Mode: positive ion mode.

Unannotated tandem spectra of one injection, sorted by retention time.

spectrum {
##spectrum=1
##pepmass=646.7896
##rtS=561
    (621.4168,67)
    (505.3349,68)
    (447.2895,65)
    (389.2480,62)
    (233.1760,45)
    (186.1234,49)
    (175.1358,66)
    (117.0897,100)
    (115.0752,51)
    (108.0840,90)
}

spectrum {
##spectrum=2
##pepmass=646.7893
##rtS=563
    (447.2929,85)
    (389.2497,79)
    (305.8698,70)
    (267.1760,86)
    (215.1488,75)
    (186.1258,77)
    (175.1331,67)
    (137.1060,65)
    (117.0900,100)
    (99.0783,71)
}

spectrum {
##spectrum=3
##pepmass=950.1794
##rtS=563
    (946.1479,89)
    (853.5873,100)
    (795.5455,86)
    (737.5073,94)
    (679.4589,81)
    (621.4249,74)
    (563.3783,98)
    (273.1867,94)
    (175.1321,82)
    (117.0895,79)
}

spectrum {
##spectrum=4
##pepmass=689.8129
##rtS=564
    (687.1279,32)
    (686.7891,29)
    (438.2896,39)
    (313.1994,30)
    (247.8286,40)
    (175.1330,61)
    (117.0894,100)
    (115.0741,37)
    (99.0806,54)
    (81.0313,31)
}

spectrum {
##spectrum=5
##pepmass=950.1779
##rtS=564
    (946.1493,89)
    (795.5449,93)
    (737.5001,69)
    (679.4626,88)
    (563.3802,82)
    (331.2279,81)
    (302.2086,69)
    (273.1870,100)
    (244.1646,72)
    (117.0901,79)
}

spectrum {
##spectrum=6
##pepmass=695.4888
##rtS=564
    (695.4828,68)
    (692.4685,65)
    (692.1413,66)
    (447.2902,52)
    (175.1322,76)
    (166.1272,55)
    (157.1244,74)
    (117.0904,100)
    (108.0856,79)
    (99.0796,65)
}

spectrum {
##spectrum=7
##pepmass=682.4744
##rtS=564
    (621.4223,43)
    (215.1452,43)
    (175.1325,68)
    (166.1263,39)
    (137.1053,55)
    (117.0894,100)
    (115.0756,60)
    (108.0853,97)
    (101.0947,70)
    (99.0795,46)
}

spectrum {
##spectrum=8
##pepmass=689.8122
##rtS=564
    (687.4608,35)
    (687.1171,32)
    (686.7966,46)
    (505.3355,35)
    (467.3058,36)
    (447.2956,37)
    (257.8326,32)
    (175.1319,46)
    (117.0907,100)
    (99.0811,32)
}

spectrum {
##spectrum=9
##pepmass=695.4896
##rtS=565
    (695.4899,100)
    (692.1289,56)
    (691.7906,57)
    (389.2496,40)
    (233.1750,64)
    (175.1346,63)
    (117.0883,78)
    (115.0739,40)
    (108.0841,50)
    (99.0794,59)
}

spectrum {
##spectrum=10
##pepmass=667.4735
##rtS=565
    (664.1165,96)
    (663.7908,100)
    (648.4496,49)
    (648.1046,64)
    (175.1304,48)
    (166.1249,43)
    (117.0899,69)
    (108.0855,63)
    (101.0972,44)
    (99.0795,65)
}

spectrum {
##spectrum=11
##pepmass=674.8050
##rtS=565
    (672.7850,32)
    (672.4487,45)
    (672.1129,33)
    (467.3030,27)
    (267.1774,27)
    (233.1724,43)
    (175.1324,57)
    (117.0900,100)
    (115.0755,36)
    (99.0788,44)
}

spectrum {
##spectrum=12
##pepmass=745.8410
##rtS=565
    (745.8387,100)
    (743.8520,9)
    (743.5432,5)
    (742.5021,5)
    (742.0253,8)
    (233.1753,6)
    (175.1337,9)
    (166.1250,5)
    (117.0904,9)
    (87.0454,8)
}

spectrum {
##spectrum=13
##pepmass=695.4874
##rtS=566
    (695.4975,48)
    (692.4750,71)
    (692.1310,100)
    (691.7958,78)
    (175.1305,56)
    (166.1252,41)
    (117.0917,66)
    (108.0843,45)
    (99.0799,61)
    (81.0304,44)
}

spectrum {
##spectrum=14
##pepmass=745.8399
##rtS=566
    (745.8361,100)
    (744.1928,14)
    (744.0175,6)
    (743.8391,12)
    (743.5568,4)
    (743.5004,5)
    (431.2971,5)
    (233.1720,10)
    (117.0904,10)
    (108.0847,7)
}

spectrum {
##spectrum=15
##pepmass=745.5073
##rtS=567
    (745.5060,100)
    (743.8472,8)
    (742.0124,9)
    (387.2368,5)
    (233.1806,4)
    (175.1304,5)
    (115.0747,7)
    (108.0843,5)
    (99.0808,5)
    (87.0429,6)
}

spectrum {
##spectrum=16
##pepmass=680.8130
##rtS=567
    (677.7971,54)
    (563.3688,56)
    (505.3304,76)
    (233.1710,67)
    (186.1229,55)
    (175.1324,79)
    (117.0912,100)
    (115.0741,58)
    (108.0857,74)
    (99.0799,61)
}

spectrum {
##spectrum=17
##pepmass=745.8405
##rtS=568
    (745.8365,100)
    (744.1878,9)
    (743.8555,14)
    (743.5280,4)
    (447.3010,4)
    (331.2316,4)
    (175.1323,11)
    (117.0920,7)
    (115.0744,6)
    (99.0791,6)
}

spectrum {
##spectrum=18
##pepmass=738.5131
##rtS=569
    (735.4901,42)
    (683.4656,43)
    (682.7921,46)
    (682.4634,100)
    (682.1268,73)
    (233.1744,48)
    (175.1354,40)
    (117.0898,40)
    (101.0939,60)
    (99.0794,36)
}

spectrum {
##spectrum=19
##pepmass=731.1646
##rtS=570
    (731.1627,100)
    (729.5131,9)
    (729.1756,8)
    (728.4946,4)
    (233.1736,6)
    (215.1450,4)
    (175.1318,6)
    (166.1280,5)
    (117.0888,5)
    (108.0851,6)
}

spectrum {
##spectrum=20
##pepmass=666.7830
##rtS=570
    (666.7806,100)
    (389.2487,14)
    (215.1481,14)
    (175.1335,13)
    (137.1086,13)
    (117.0896,33)
    (115.0744,13)
    (108.0859,33)
    (99.0793,18)
    (87.0422,14)
}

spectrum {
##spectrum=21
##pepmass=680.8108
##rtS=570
    (680.8072,64)
    (447.2964,55)
    (331.2087,55)
    (233.1694,60)
    (186.1249,59)
    (166.1282,56)
    (157.1217,66)
    (117.0893,100)
    (108.0844,64)
    (99.0800,73)
}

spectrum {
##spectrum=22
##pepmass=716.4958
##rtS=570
    (714.5107,61)
    (696.8184,59)
    (505.3291,55)
    (331.2137,77)
    (215.1534,82)
    (117.0896,67)
    (115.0743,72)
    (108.0867,100)
    (101.0950,55)
    (99.0794,72)
}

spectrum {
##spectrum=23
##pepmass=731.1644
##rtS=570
    (731.1630,100)
    (729.5129,7)
    (729.1805,8)
    (233.1758,5)
    (175.1325,7)
    (166.1266,3)
    (137.1071,5)
    (117.0903,6)
    (108.0844,3)
    (99.0787,6)
}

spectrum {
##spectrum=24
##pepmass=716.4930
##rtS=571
    (716.4877,100)
    (714.8249,6)
    (714.5023,4)
    (233.1754,8)
    (175.1318,6)
    (166.1276,6)
    (117.0909,8)
    (115.0761,9)
    (108.0864,5)
    (99.0791,7)
}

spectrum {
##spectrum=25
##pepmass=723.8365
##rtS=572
    (721.8024,62)
    (720.4736,49)
    (668.1224,48)
    (667.7862,100)
    (667.4545,79)
    (505.3360,47)
    (447.2907,65)
    (409.2685,64)
    (175.1302,74)
    (117.0887,53)
}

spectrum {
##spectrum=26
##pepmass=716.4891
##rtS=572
    (716.4853,100)
    (714.8376,11)
    (714.4956,6)
    (233.1749,6)
    (208.1374,5)
    (175.1302,7)
    (137.1055,5)
    (117.0899,5)
    (115.0735,6)
    (108.0850,6)
}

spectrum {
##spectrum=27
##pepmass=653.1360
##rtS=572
    (563.3718,32)
    (233.1744,52)
    (215.1481,49)
    (195.8026,42)
    (175.1348,51)
    (166.1254,32)
    (137.1078,37)
    (117.0898,79)
    (108.0853,100)
    (99.0798,43)
}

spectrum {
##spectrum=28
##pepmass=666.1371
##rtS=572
    (663.4604,51)
    (563.3820,58)
    (505.3344,52)
    (447.2931,54)
    (267.1765,60)
    (233.1750,81)
    (175.1309,80)
    (117.0907,100)
    (108.0850,56)
    (99.0793,65)
}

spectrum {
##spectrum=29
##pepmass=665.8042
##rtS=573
    (663.1240,59)
    (505.3359,79)
    (447.2934,100)
    (233.1725,54)
    (215.1455,80)
    (186.1230,52)
    (175.1346,92)
    (166.1274,56)
    (157.1228,62)
    (117.0912,75)
}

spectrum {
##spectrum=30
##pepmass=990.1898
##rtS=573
    (990.1922,100)
    (988.6885,15)
    (988.2005,3)
    (987.7147,7)
    (987.2266,3)
    (987.1877,3)
    (737.4850,3)
    (679.4591,3)
    (505.3320,3)
    (117.0904,3)
}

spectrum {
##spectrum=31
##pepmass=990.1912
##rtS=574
    (990.1918,100)
    (988.6819,16)
    (988.2164,5)
    (987.7068,6)
    (987.2099,7)
    (986.2126,2)
    (911.6489,2)
    (795.5344,1)
    (563.3699,1)
    (115.0745,2)
}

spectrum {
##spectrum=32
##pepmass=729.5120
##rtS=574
    (729.5120,83)
    (726.5214,69)
    (726.1575,75)
    (726.0272,100)
    (725.8192,91)
    (725.5225,49)
    (621.4146,37)
    (186.1220,39)
    (117.0900,65)
    (87.0427,36)
}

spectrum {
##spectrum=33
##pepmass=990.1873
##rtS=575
    (990.1883,100)
    (988.6817,7)
    (988.2194,3)
    (987.7000,4)
    (987.2043,5)
    (853.5773,2)
    (737.5117,3)
    (679.4524,2)
    (621.4366,2)
    (563.3648,2)
}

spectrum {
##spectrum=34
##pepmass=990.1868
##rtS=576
    (990.1877,100)
    (988.2158,4)
    (987.7200,8)
    (987.2050,3)
    (983.7424,2)
    (795.5352,2)
    (737.5074,2)
    (621.4244,2)
    (505.3330,2)
    (117.0883,2)
}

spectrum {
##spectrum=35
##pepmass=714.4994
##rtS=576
    (714.4946,34)
    (711.8199,61)
    (711.4787,100)
    (711.1433,54)
    (710.8027,45)
    (389.2549,35)
    (175.1333,91)
    (117.0904,52)
    (99.0765,35)
    (87.0432,43)
}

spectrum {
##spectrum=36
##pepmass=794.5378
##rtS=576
    (794.5333,100)
    (792.8895,11)
    (792.5506,15)
    (792.0904,4)
    (791.5493,5)
    (790.5615,4)
    (716.4813,4)
    (263.1715,3)
    (215.1446,5)
    (117.0894,10)
}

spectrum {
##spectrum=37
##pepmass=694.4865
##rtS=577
    (692.4692,52)
    (692.1331,48)
    (691.7885,63)
    (691.4611,71)
    (438.2849,41)
    (186.1213,39)
    (175.1345,38)
    (137.1053,57)
    (117.0889,100)
    (115.0759,48)
}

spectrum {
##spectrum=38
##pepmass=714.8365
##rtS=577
    (714.8319,100)
    (711.8115,80)
    (711.4811,84)
    (711.1395,76)
    (679.4606,53)
    (175.1317,62)
    (166.1273,81)
    (117.0915,65)
    (115.0739,54)
    (99.0790,81)
}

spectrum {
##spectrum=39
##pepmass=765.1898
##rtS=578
    (765.1879,100)
    (763.5441,19)
    (763.2007,6)
    (762.5494,7)
    (761.8508,6)
    (761.5385,6)
    (761.1232,6)
    (716.8196,6)
    (716.1518,9)
    (117.0842,8)
}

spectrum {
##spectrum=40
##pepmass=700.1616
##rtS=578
    (697.4833,100)
    (696.8086,82)
    (621.4149,61)
    (447.2895,79)
    (371.2418,53)
    (291.2180,52)
    (175.1305,66)
    (166.1289,79)
    (117.0884,80)
    (99.0793,51)
}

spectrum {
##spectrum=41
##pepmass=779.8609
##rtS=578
    (779.8598,100)
    (778.2095,18)
    (777.8745,6)
    (777.5406,6)
    (777.0630,4)
    (776.5763,6)
    (776.5334,4)
    (737.5034,4)
    (175.1330,4)
    (103.0731,5)
}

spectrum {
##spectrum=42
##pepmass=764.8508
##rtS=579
    (764.8491,100)
    (762.5199,6)
    (761.5410,9)
    (761.1675,8)
    (477.3166,6)
    (447.2905,8)
    (446.2839,7)
    (317.1904,6)
    (117.0924,6)
    (87.0411,7)
}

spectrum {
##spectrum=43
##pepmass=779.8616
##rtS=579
    (779.8603,100)
    (778.2133,10)
    (777.8725,10)
    (777.5433,6)
    (776.6269,3)
    (776.5593,5)
    (726.1481,3)
    (157.1216,4)
    (99.0788,4)
    (87.0418,3)
}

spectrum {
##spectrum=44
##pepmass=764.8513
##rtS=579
    (764.8540,100)
    (763.1990,8)
    (762.8638,6)
    (762.5182,5)
    (761.1791,4)
    (716.4804,6)
    (621.4183,5)
    (549.3574,4)
    (526.3513,5)
    (175.1362,7)
}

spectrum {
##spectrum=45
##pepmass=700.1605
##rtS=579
    (697.9959,50)
    (697.4790,100)
    (697.1417,40)
    (505.3339,40)
    (175.1352,49)
    (166.1301,50)
    (137.1043,48)
    (117.0900,51)
    (108.0857,54)
    (99.0784,36)
}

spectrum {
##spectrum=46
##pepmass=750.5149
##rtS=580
    (750.5104,100)
    (748.8563,12)
    (748.5415,10)
    (747.5466,6)
    (746.5228,8)
    (701.4739,12)
    (349.2602,8)
    (253.8465,7)
    (99.0784,9)
    (87.0422,7)
}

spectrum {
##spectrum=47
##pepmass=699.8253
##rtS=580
    (697.4886,100)
    (697.1388,56)
    (696.9570,47)
    (696.8132,49)
    (621.4154,58)
    (244.1652,48)
    (233.1760,49)
    (215.1484,55)
    (117.0895,78)
    (99.0783,48)
}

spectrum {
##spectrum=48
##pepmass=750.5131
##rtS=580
    (750.5114,100)
    (748.8565,11)
    (748.5279,8)
    (748.1868,7)
    (748.0211,6)
    (746.5132,6)
    (737.5106,4)
    (702.1470,4)
    (157.1225,4)
    (117.0936,5)
}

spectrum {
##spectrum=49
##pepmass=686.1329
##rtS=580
    (686.1276,100)
    (683.1281,17)
    (682.7952,22)
    (682.4626,47)
    (505.3327,13)
    (195.8024,13)
    (175.1339,15)
    (117.0900,26)
    (108.0861,16)
    (87.0441,13)
}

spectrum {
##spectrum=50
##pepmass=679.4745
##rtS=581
    (677.4506,100)
    (677.1136,75)
    (676.7895,29)
    (505.3412,29)
    (447.2909,32)
    (438.7864,34)
    (438.2941,41)
    (233.1708,29)
    (137.1056,38)
    (117.0918,81)
}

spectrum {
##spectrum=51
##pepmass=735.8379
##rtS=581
    (735.8323,100)
    (733.8358,12)
    (733.5088,11)
    (732.1632,14)
    (731.8307,24)
    (717.1617,10)
    (716.1498,20)
    (489.3139,12)
    (115.0729,12)
    (108.0837,12)
}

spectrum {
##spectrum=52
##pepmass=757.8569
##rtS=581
    (755.8237,23)
    (755.5103,25)
    (755.1700,22)
    (754.8298,26)
    (702.4807,30)
    (702.1448,48)
    (701.8126,100)
    (701.4777,56)
    (117.0903,28)
    (99.0805,30)
}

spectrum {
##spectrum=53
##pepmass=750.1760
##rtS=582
    (750.1741,100)
    (748.5331,14)
    (747.5346,5)
    (747.0588,5)
    (746.5144,8)
    (746.1821,6)
    (175.1301,9)
    (137.1047,5)
    (117.0883,6)
    (81.0302,4)
}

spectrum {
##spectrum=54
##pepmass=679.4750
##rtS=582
    (679.4725,34)
    (677.7917,40)
    (677.4552,76)
    (677.1208,95)
    (676.7818,56)
    (247.8281,49)
    (244.1634,34)
    (215.1450,39)
    (117.0903,100)
    (99.0798,43)
}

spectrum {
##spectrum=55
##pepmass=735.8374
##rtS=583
    (735.8368,100)
    (733.8380,10)
    (733.5270,7)
    (732.5184,12)
    (731.8333,8)
    (716.4871,14)
    (215.1486,7)
    (173.1216,6)
    (117.0910,14)
    (108.0855,6)
}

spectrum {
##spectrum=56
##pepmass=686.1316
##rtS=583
    (686.1292,100)
    (683.1292,18)
    (682.4542,13)
    (563.3784,11)
    (447.3010,11)
    (273.1873,13)
    (247.8310,11)
    (233.1777,12)
    (215.1502,12)
    (117.0893,14)
}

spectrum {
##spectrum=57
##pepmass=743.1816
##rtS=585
    (741.5048,42)
    (740.5096,48)
    (740.1563,36)
    (687.4709,43)
    (687.1396,100)
    (686.7999,84)
    (466.3009,37)
    (438.2838,36)
    (277.1811,36)
    (157.1215,57)
}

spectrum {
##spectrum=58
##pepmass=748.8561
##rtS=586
    (748.8596,40)
    (747.0569,50)
    (746.4962,35)
    (745.8443,27)
    (745.5100,100)
    (745.1633,66)
    (744.8331,32)
    (701.4809,37)
    (175.1338,47)
    (99.0783,24)
}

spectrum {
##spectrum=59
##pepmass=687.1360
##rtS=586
    (687.1363,100)
    (685.4825,3)
    (679.4720,2)
    (447.2982,2)
    (273.1872,2)
    (247.8288,2)
    (186.1250,3)
    (175.1326,3)
    (117.0911,3)
    (99.0787,3)
}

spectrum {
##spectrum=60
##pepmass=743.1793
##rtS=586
    (740.4929,54)
    (740.1556,28)
    (687.8046,24)
    (687.4753,28)
    (687.1339,100)
    (686.7972,64)
    (686.4620,24)
    (409.2658,23)
    (233.1697,32)
    (175.1305,35)
}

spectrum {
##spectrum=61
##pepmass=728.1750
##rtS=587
    (726.5150,100)
    (726.1521,78)
    (725.8156,82)
    (725.4909,49)
    (701.8049,55)
    (453.2886,52)
    (267.1807,56)
    (247.8259,58)
    (175.1342,53)
    (117.0916,67)
}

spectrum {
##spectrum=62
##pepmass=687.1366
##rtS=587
    (687.1362,100)
    (685.4825,2)
    (685.1492,2)
    (447.2912,2)
    (438.2895,2)
    (267.1793,2)
    (247.8286,2)
    (233.1738,2)
    (117.0898,3)
    (99.0792,2)
}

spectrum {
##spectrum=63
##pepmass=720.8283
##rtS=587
    (720.8204,100)
    (719.1523,8)
    (718.9775,10)
    (718.7316,8)
    (717.4939,16)
    (717.1534,11)
    (701.8121,10)
    (701.4720,17)
    (389.2499,8)
    (175.1334,11)
}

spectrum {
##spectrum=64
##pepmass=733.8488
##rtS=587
    (731.8400,53)
    (731.4966,95)
    (731.1618,72)
    (730.8208,100)
    (730.4977,89)
    (730.1518,82)
    (244.1608,57)
    (175.1372,84)
    (117.0894,72)
    (99.0810,54)
}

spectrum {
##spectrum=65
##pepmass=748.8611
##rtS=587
    (748.8638,58)
    (745.8307,95)
    (745.5049,100)
    (745.1616,91)
    (744.8362,42)
    (701.8201,36)
    (273.1826,36)
    (175.1307,36)
    (117.0895,47)
    (108.0863,36)
}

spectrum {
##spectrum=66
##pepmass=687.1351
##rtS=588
    (687.1364,100)
    (685.4755,3)
    (685.1556,2)
    (467.3143,2)
    (447.2943,1)
    (325.2198,2)
    (286.8576,1)
    (267.1747,2)
    (215.1441,2)
    (117.0903,2)
}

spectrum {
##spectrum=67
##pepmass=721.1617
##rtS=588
    (721.1578,100)
    (719.5237,9)
    (719.4830,10)
    (718.5027,9)
    (717.5179,8)
    (701.8141,9)
    (701.4760,8)
    (175.1336,15)
    (117.0903,12)
    (99.0809,8)
}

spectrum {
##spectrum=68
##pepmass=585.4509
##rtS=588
    (585.4504,100)
    (558.0273,3)
    (530.3956,2)
    (529.3774,5)
    (406.2051,2)
    (373.7406,3)
    (335.1830,2)
    (289.9424,2)
    (251.0608,2)
    (117.0890,5)
}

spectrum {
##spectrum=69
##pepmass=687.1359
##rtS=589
    (687.1357,100)
    (685.4766,2)
    (685.1501,3)
    (679.4596,2)
    (621.4172,2)
    (505.3334,2)
    (496.3305,2)
    (467.3081,2)
    (267.1774,2)
    (117.0903,2)
}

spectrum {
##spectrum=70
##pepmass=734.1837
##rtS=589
    (734.1762,56)
    (732.5117,42)
    (731.5200,61)
    (731.1602,100)
    (730.8241,87)
    (730.4957,80)
    (447.2912,41)
    (371.2396,47)
    (195.1457,43)
    (175.1319,41)
}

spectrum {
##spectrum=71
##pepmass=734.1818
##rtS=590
    (734.1831,97)
    (732.4896,54)
    (731.5046,67)
    (731.1599,30)
    (730.8236,100)
    (730.4902,74)
    (687.1398,32)
    (325.2191,37)
    (175.1315,75)
    (108.0855,38)
}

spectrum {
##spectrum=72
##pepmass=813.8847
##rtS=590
    (813.8837,100)
    (812.2305,25)
    (812.0717,5)
    (811.9033,11)
    (811.5770,18)
    (811.0813,9)
    (810.5735,10)
    (268.1908,5)
    (175.1281,7)
    (117.0890,7)
}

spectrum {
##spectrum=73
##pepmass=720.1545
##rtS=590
    (720.1493,100)
    (718.0146,24)
    (717.4931,18)
    (716.8235,17)
    (716.4874,41)
    (505.3347,26)
    (281.8556,16)
    (233.1775,21)
    (175.1327,18)
    (166.1250,18)
}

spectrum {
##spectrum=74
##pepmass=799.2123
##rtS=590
    (799.2079,100)
    (797.5545,19)
    (797.2204,10)
    (796.5475,5)
    (750.5158,4)
    (750.1755,4)
    (687.1365,4)
    (686.8089,3)
    (253.8465,4)
    (157.1236,5)
}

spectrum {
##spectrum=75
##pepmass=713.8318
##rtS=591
    (711.4863,52)
    (711.1430,69)
    (710.8072,100)
    (710.4837,28)
    (687.7943,22)
    (687.4738,20)
    (605.4041,25)
    (438.2831,23)
    (233.1723,27)
    (117.0892,35)
}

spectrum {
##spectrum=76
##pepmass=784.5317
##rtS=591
    (784.5310,100)
    (782.8645,10)
    (782.5509,21)
    (782.2118,8)
    (780.8699,16)
    (780.5272,16)
    (780.1885,10)
    (736.5015,10)
    (735.8380,16)
    (117.0915,7)
}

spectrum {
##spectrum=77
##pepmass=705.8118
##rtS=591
    (705.8126,57)
    (704.0132,57)
    (703.5202,77)
    (702.8151,22)
    (702.4810,94)
    (702.1454,100)
    (701.8133,58)
    (687.4678,23)
    (687.1439,28)
    (686.8013,20)
}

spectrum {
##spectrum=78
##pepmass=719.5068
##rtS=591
    (719.5079,25)
    (717.4858,24)
    (716.8223,47)
    (716.4873,100)
    (716.1597,41)
    (281.8521,23)
    (233.1724,27)
    (175.1307,29)
    (117.0906,43)
    (115.0725,23)
}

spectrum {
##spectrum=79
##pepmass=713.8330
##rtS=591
    (711.4805,100)
    (711.1442,86)
    (710.8100,88)
    (687.4712,67)
    (438.7858,50)
    (301.2015,38)
    (247.8314,37)
    (215.1420,39)
    (117.0939,43)
    (99.0788,48)
}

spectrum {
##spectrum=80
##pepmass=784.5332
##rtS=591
    (784.5286,100)
    (782.5463,7)
    (780.5303,16)
    (774.5728,6)
    (736.1634,8)
    (735.5106,7)
    (705.8248,5)
    (497.3179,5)
    (217.1770,5)
    (208.1391,6)
}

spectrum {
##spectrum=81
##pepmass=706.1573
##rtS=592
    (704.5146,24)
    (704.0161,100)
    (703.5194,63)
    (703.4544,18)
    (702.8138,15)
    (702.4786,41)
    (702.1423,24)
    (687.1364,35)
    (686.8035,24)
    (175.1328,22)
}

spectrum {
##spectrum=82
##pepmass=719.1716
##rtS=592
    (717.5090,51)
    (717.1509,100)
    (716.4935,72)
    (716.1572,64)
    (505.3374,50)
    (438.2828,59)
    (175.1323,46)
    (117.0903,75)
    (115.0740,45)
    (108.0846,82)
}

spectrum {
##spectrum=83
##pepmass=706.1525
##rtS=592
    (706.1482,100)
    (704.5096,21)
    (704.0129,37)
    (703.5109,30)
    (702.8102,17)
    (702.4834,21)
    (702.1494,15)
    (687.1381,21)
    (686.7972,13)
    (175.1307,10)
}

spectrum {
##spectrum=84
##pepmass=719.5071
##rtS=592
    (719.5014,100)
    (717.5005,56)
    (716.8167,44)
    (716.4947,64)
    (716.1505,73)
    (505.3310,45)
    (186.1244,46)
    (175.1328,47)
    (117.0893,76)
    (87.0436,55)
}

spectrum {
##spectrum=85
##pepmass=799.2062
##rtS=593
    (799.2100,100)
    (797.5540,12)
    (797.2383,4)
    (796.5630,3)
    (794.5638,3)
    (781.5322,3)
    (769.8442,3)
    (687.4760,4)
    (686.8165,4)
    (489.3305,3)
}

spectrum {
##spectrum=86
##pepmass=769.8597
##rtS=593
    (769.8549,100)
    (768.1976,10)
    (767.8745,10)
    (767.5276,9)
    (766.5331,8)
    (766.1812,7)
    (765.8604,26)
    (750.5107,11)
    (721.1617,9)
    (720.8280,8)
}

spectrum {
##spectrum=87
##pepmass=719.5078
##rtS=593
    (719.5117,85)
    (716.8192,49)
    (716.1501,40)
    (621.4254,43)
    (389.2529,44)
    (233.1741,49)
    (175.1307,32)
    (166.1290,39)
    (117.0923,100)
    (115.0746,32)
}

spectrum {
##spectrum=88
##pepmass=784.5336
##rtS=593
    (784.5310,100)
    (782.8832,16)
    (782.5305,6)
    (781.5577,7)
    (764.8626,3)
    (736.1649,5)
    (735.4916,3)
    (687.7935,3)
    (682.9694,3)
    (243.1568,3)
}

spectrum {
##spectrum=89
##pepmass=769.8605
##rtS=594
    (769.8583,100)
    (768.2134,5)
    (767.5553,4)
    (766.5142,8)
    (766.1852,7)
    (765.8608,8)
    (751.1879,5)
    (750.8445,7)
    (721.1659,4)
    (352.2383,4)
}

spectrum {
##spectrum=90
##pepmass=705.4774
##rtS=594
    (705.4756,100)
    (703.5187,35)
    (702.8228,9)
    (702.4781,18)
    (702.1445,30)
    (701.8083,38)
    (701.4777,9)
    (687.1362,12)
    (686.8168,10)
    (157.1214,8)
}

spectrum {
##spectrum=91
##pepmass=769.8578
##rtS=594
    (769.8576,100)
    (767.8881,6)
    (766.1968,6)
    (765.8581,5)
    (750.8455,5)
    (750.1805,5)
    (735.4897,5)
    (489.3224,5)
    (447.2954,8)
    (445.2879,4)
}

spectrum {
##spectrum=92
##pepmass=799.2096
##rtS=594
    (799.2075,100)
    (797.5574,15)
    (797.2019,8)
    (721.4936,4)
    (721.1516,5)
    (720.8376,4)
    (700.9638,4)
    (612.8994,4)
    (597.3994,5)
    (389.2443,6)
}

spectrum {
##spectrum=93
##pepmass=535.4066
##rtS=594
    (535.4088,100)
    (533.3677,8)
    (533.2759,7)
    (495.0183,5)
    (469.3230,5)
    (336.8055,7)
    (298.8782,5)
    (282.3015,8)
    (281.2984,5)
    (137.0725,6)
}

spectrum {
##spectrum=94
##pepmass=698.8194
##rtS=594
    (697.1413,26)
    (696.8096,53)
    (696.7115,46)
    (696.4625,100)
    (696.1309,96)
    (679.4623,31)
    (554.3625,35)
    (525.3480,29)
    (438.2867,25)
    (99.0797,25)
}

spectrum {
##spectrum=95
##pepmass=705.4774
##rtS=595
    (705.4768,100)
    (703.8198,10)
    (703.5101,25)
    (702.8134,9)
    (702.4844,12)
    (702.1403,15)
    (701.8119,27)
    (233.1763,12)
    (175.1335,8)
    (166.1290,9)
}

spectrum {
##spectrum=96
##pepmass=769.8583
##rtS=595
    (769.8568,100)
    (768.2042,14)
    (767.8647,9)
    (767.5358,7)
    (766.5626,5)
    (766.1826,5)
    (721.1677,6)
    (720.8328,6)
    (340.2308,6)
    (247.8340,5)
}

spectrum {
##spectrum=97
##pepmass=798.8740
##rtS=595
    (798.8718,100)
    (797.2270,13)
    (795.5529,6)
    (779.1710,5)
    (740.5051,4)
    (722.4865,4)
    (505.3146,4)
    (467.3116,4)
    (449.2727,4)
    (117.0883,5)
}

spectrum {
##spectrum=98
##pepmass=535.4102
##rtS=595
    (535.4089,100)
    (533.2849,10)
    (532.4628,6)
    (477.2470,5)
    (316.7974,5)
    (301.9371,4)
    (261.1311,5)
    (205.8602,4)
    (203.0726,4)
    (145.0952,4)
}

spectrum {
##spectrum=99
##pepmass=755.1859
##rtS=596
    (755.1788,100)
    (753.5272,7)
    (753.2087,9)
    (753.0638,6)
    (752.5208,9)
    (751.5137,10)
    (751.1820,12)
    (736.1722,9)
    (735.8430,16)
    (706.1320,6)
}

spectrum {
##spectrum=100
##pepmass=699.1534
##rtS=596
    (697.1307,29)
    (696.8021,82)
    (696.4678,100)
    (696.1324,94)
    (496.8265,34)
    (496.3290,34)
    (467.3058,28)
    (409.2758,36)
    (408.2607,35)
    (175.1303,34)
}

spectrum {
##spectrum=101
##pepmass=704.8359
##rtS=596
    (702.8102,33)
    (702.4896,59)
    (702.1505,71)
    (701.8165,76)
    (701.4784,100)
    (687.1288,38)
    (679.4651,42)
    (325.2221,48)
    (175.1324,37)
    (117.0901,47)
}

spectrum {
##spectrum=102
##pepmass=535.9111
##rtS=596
    (535.9090,100)
    (534.3520,4)
    (533.4609,6)
    (533.2865,5)
    (533.1711,4)
    (368.8938,5)
    (233.9088,6)
    (155.1211,5)
    (99.0811,5)
    (90.9747,4)
}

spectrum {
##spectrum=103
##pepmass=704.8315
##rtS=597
    (702.4896,52)
    (702.1614,58)
    (701.8214,66)
    (701.8101,60)
    (701.4744,100)
    (496.3272,56)
    (186.1232,46)
    (117.0913,53)
    (99.0792,50)
    (81.0306,65)
}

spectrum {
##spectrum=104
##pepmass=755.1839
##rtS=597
    (755.1809,100)
    (753.5291,15)
    (751.8634,7)
    (751.5201,10)
    (751.1788,7)
    (735.8370,9)
    (706.4838,7)
    (706.1452,7)
    (363.9115,8)
    (157.1242,6)
}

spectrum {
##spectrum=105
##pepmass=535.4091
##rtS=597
    (535.4086,100)
    (533.4598,6)
    (533.2623,4)
    (477.2299,5)
    (409.2251,4)
    (389.2627,4)
    (289.7931,4)
    (282.2780,7)
    (252.1805,4)
    (203.0484,6)
}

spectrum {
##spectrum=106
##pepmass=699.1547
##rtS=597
    (697.4911,42)
    (697.1340,71)
    (696.8011,73)
    (696.4683,100)
    (696.1349,96)
    (496.8288,56)
    (389.2575,43)
    (233.1755,48)
    (186.1236,49)
    (99.0789,50)
}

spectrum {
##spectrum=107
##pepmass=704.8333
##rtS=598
    (704.8270,41)
    (702.1483,100)
    (701.8192,65)
    (701.4775,72)
    (621.4109,54)
    (467.3066,40)
    (389.2482,41)
    (273.1952,46)
    (186.1252,64)
    (117.0884,42)
}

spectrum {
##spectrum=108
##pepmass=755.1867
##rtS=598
    (755.1821,100)
    (753.5331,7)
    (753.1940,16)
    (752.8593,4)
    (752.5223,4)
    (735.4913,7)
    (723.4830,4)
    (720.8207,4)
    (448.2955,4)
    (175.1311,6)
}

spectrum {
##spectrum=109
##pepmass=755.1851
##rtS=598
    (755.1826,100)
    (753.5284,8)
    (753.2075,6)
    (751.1709,5)
    (720.8582,5)
    (706.1484,5)
    (621.4164,4)
    (496.3294,5)
    (477.3146,3)
    (157.1225,4)
}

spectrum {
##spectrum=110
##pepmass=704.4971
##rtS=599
    (704.5076,100)
    (702.4812,55)
    (701.8196,37)
    (701.4836,49)
    (679.4581,52)
    (621.4319,36)
    (554.3735,53)
    (447.2989,66)
    (305.8649,40)
    (233.1741,40)
}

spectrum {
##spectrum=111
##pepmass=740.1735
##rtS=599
    (740.1710,100)
    (738.5192,20)
    (737.5012,18)
    (736.8392,36)
    (736.5032,88)
    (736.1702,80)
    (721.4944,50)
    (721.1661,56)
    (720.8196,40)
    (621.4160,21)
}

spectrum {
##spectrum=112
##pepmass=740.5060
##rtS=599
    (740.5104,100)
    (738.5121,34)
    (737.1650,28)
    (736.8353,31)
    (736.5018,70)
    (721.4882,40)
    (721.1607,36)
    (720.8239,40)
    (233.1735,25)
    (117.0899,32)
}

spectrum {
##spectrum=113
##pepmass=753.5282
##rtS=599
    (753.5330,26)
    (751.5228,30)
    (751.1785,31)
    (750.8606,28)
    (750.5071,98)
    (750.1728,100)
    (721.4999,23)
    (706.4805,36)
    (244.1671,22)
    (117.0891,25)
}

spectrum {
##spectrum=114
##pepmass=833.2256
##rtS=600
    (833.2303,100)
    (831.5680,26)
    (831.2560,17)
    (829.5535,21)
    (829.2238,13)
    (769.8589,15)
    (721.5010,14)
    (706.8159,14)
    (173.0798,49)
    (115.0743,13)
}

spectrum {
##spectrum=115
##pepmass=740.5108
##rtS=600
    (740.5050,100)
    (738.8654,10)
    (738.5037,14)
    (738.0302,9)
    (737.8375,12)
    (736.5002,19)
    (721.4947,9)
    (721.1603,25)
    (720.8110,11)
    (447.2969,10)
}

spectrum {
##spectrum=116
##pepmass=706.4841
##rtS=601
    (706.4836,100)
    (704.8344,2)
    (704.5010,5)
    (704.0176,2)
    (679.4591,1)
    (467.3055,1)
    (305.8724,1)
    (286.8605,1)
    (175.1347,1)
    (117.0925,2)
}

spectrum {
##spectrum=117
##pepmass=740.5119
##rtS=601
    (740.5073,100)
    (738.5233,17)
    (721.4936,9)
    (721.1600,18)
    (720.8162,8)
    (706.8077,8)
    (706.4987,8)
    (446.2894,7)
    (233.1722,10)
    (191.1298,7)
}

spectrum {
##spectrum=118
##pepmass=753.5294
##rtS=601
    (753.5315,100)
    (750.8417,85)
    (750.5166,66)
    (750.1721,96)
    (749.8458,67)
    (749.5046,84)
    (706.1434,73)
    (137.1069,52)
    (117.0925,42)
    (87.0451,55)
}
